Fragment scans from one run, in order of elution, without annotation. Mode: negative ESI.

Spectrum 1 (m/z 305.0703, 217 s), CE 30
ms2 = [(147.0802, 644), (225.1124, 999)]

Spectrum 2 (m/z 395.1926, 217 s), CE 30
ms2 = [(101.0242, 994), (147.0427, 999), (288.1213, 307)]

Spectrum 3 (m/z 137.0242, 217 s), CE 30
ms2 = [(106.0966, 999)]

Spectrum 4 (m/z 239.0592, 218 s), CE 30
ms2 = [(113.0968, 999)]

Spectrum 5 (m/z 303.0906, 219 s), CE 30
ms2 = [(153.0926, 999)]

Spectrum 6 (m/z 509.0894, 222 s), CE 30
ms2 = [(173.0440, 193), (176.0186, 214), (191.0558, 537), (204.0482, 304), (206.0184, 85), (247.0544, 999), (273.0336, 596)]

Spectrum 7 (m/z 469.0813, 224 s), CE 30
ms2 = [(133.0492, 193), (134.0368, 318), (149.0607, 381), (173.0465, 290), (178.0271, 344), (193.0501, 999)]

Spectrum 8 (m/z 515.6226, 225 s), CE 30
ms2 = [(135.0445, 257), (155.0352, 63), (161.0240, 290), (162.0285, 79), (173.0451, 923), (174.0483, 290), (179.0347, 999), (180.0380, 338), (191.0557, 678), (192.0590, 174), (335.0786, 152), (336.0814, 70), (353.0869, 139), (354.0925, 224)]

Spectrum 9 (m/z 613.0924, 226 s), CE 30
ms2 = [(173.0455, 263), (179.0344, 251), (191.0563, 314), (335.0761, 120), (353.0891, 999), (515.1190, 288)]

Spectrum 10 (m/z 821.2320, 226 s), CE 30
ms2 = [(305.0707, 130), (305.1066, 999)]

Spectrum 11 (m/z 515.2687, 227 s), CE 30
ms2 = [(135.0447, 268), (155.0346, 70), (161.0240, 118), (173.0453, 719), (179.0347, 999), (191.0560, 944), (335.0779, 77), (353.0882, 257)]

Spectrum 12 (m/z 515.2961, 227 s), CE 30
ms2 = [(135.0449, 313), (155.0345, 68), (161.0241, 128), (173.0452, 657), (179.0348, 989), (191.0560, 999), (335.0777, 71), (353.0883, 225)]

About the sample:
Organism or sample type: Ipomoea batatas
Acquired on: Shimadzu LCMS-9030
Run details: material: leaves; extract: 80% methanol; strain: Blesbok; method: reversed-phase C18, negative mode, Shimadzu LCMS-9030 qTOF; number: 4
Title: Metabolomic profiles of sweet potato (Ipomoea batatas) cultivars: Insights into biochemical differences
